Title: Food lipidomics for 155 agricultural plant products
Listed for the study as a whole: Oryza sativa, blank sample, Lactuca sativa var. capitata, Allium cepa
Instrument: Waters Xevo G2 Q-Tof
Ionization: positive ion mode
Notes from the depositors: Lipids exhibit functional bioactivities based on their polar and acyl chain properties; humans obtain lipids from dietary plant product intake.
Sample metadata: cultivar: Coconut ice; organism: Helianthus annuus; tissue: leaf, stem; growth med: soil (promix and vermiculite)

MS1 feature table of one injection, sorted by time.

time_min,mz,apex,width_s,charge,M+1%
5.93,688.625,8.3e2,7,-,-
5.93,893.490,6.2e2,12,-,-
5.93,926.739,5.1e2,13,-,-
5.95,718.525,4.0e2,9,-,-
5.95,887.519,3.7e2,10,-,-
5.97,861.662,1.3e3,7,-,-
5.97,575.507,8.3e2,12,-,-
5.97,783.565,5.6e2,15,-,-
5.97,429.384,3.5e2,9,-,-
6.00,840.635,1.1e3,9,-,-
6.00,780.545,1.0e3,11,1,48
6.00,841.657,9.6e2,8,-,-
6.00,535.430,8.0e2,8,-,-
6.00,840.670,7.9e2,9,-,-
6.00,760.581,7.9e2,13,-,-
6.00,851.641,7.4e2,9,-,-
6.00,575.494,6.9e2,10,-,-
6.00,716.533,6.5e2,9,-,-
6.00,871.701,5.1e2,13,-,-
6.03,824.668,1.1e3,11,-,-
6.03,363.269,9.8e2,11,-,-
6.03,1002.775,9.7e2,12,-,-
6.03,835.644,8.0e2,7,-,-
6.03,715.517,6.7e2,20,-,-
6.03,836.636,4.5e2,5,-,-
6.06,688.484,9.6e2,27,1,43
6.06,850.620,8.2e2,8,-,-
6.06,909.533,5.3e2,13,-,-
6.06,882.715,5.2e2,13,-,-
6.06,599.496,5.2e2,15,-,-
6.06,673.479,4.2e2,12,1,47
6.06,129.102,3.7e2,24,-,-
6.09,872.333,7.0e2,7,-,-
6.09,825.685,5.3e2,12,-,-
6.09,692.528,5.1e2,30,-,-
6.09,673.470,4.6e2,21,-,-
6.09,594.276,3.4e2,14,-,-
6.10,1030.792,1.3e3,15,-,-
6.10,872.963,7.4e2,6,-,-
6.10,846.711,7.1e2,15,-,-
6.10,766.630,7.0e2,11,-,-
6.10,695.461,4.9e2,20,-,-
6.10,699.663,4.3e2,16,-,-
6.10,692.494,4.2e2,4,-,-
6.13,717.528,4.2e2,16,-,-
6.15,716.506,9.6e2,15,-,-
6.15,926.729,6.4e2,6,-,-
6.15,874.748,4.9e2,6,-,-
6.18,165.128,1.4e3,9,-,-
6.18,712.490,1.4e3,23,-,-
6.18,797.657,1.3e3,9,-,-
6.18,823.661,1.2e3,14,-,-
6.18,780.565,1.2e3,10,-,-
6.18,824.677,1.1e3,8,-,-
6.18,786.610,6.2e2,9,-,-
6.18,895.547,6.0e2,14,-,-
6.18,713.483,5.9e2,8,-,-
6.18,419.303,3.8e2,8,-,-
6.18,1032.783,3.4e2,8,-,-
6.20,837.657,1.4e3,7,1,69
6.20,896.695,3.7e2,21,-,-
6.20,911.739,3.2e2,9,-,-
6.22,873.730,9.3e2,15,-,-
6.22,854.637,7.0e2,10,-,-
6.22,507.478,6.4e2,23,-,-
6.22,896.648,4.5e2,12,-,-
6.24,1075.806,9.3e2,6,-,-
6.24,780.530,7.9e2,10,-,-
6.24,165.125,7.6e2,6,-,-
6.24,907.528,5.0e2,9,-,-
6.24,874.700,4.3e2,15,-,-
6.24,695.474,3.7e2,8,-,-
6.24,169.131,3.2e2,6,-,-
6.26,716.520,8.3e2,25,-,-
6.26,863.668,4.7e2,6,-,-
6.28,620.574,1.2e3,4,1,55
6.28,149.922,6.2e2,8,-,-
6.28,861.730,5.7e2,8,-,-
6.28,279.159,3.6e2,7,-,-
6.29,391.284,1.1e3,12,1,32
6.29,856.695,8.9e2,4,-,-
6.30,533.492,1.2e3,5,1,30
6.30,873.693,9.3e2,11,-,-
6.30,691.489,7.0e2,12,-,-
6.30,864.675,3.1e2,6,-,-
6.32,744.592,1.2e3,5,1,57
6.32,713.499,4.4e2,10,-,-
6.33,884.744,1.2e3,5,-,-
6.33,894.563,9.9e2,7,-,-
6.33,691.511,9.1e2,38,-,-
6.33,892.532,4.7e2,10,-,-
6.33,887.524,3.5e2,8,-,-
6.33,787.605,3.4e2,7,-,-
6.33,896.538,3.2e2,9,-,-
6.35,712.674,1.1e3,7,1,48
6.35,780.549,9.5e2,6,-,-
6.35,756.552,9.5e2,14,-,-
6.35,1462.951,3.1e2,5,-,-
6.38,782.642,1.4e3,5,-,-
6.38,1057.801,4.8e2,4,-,-
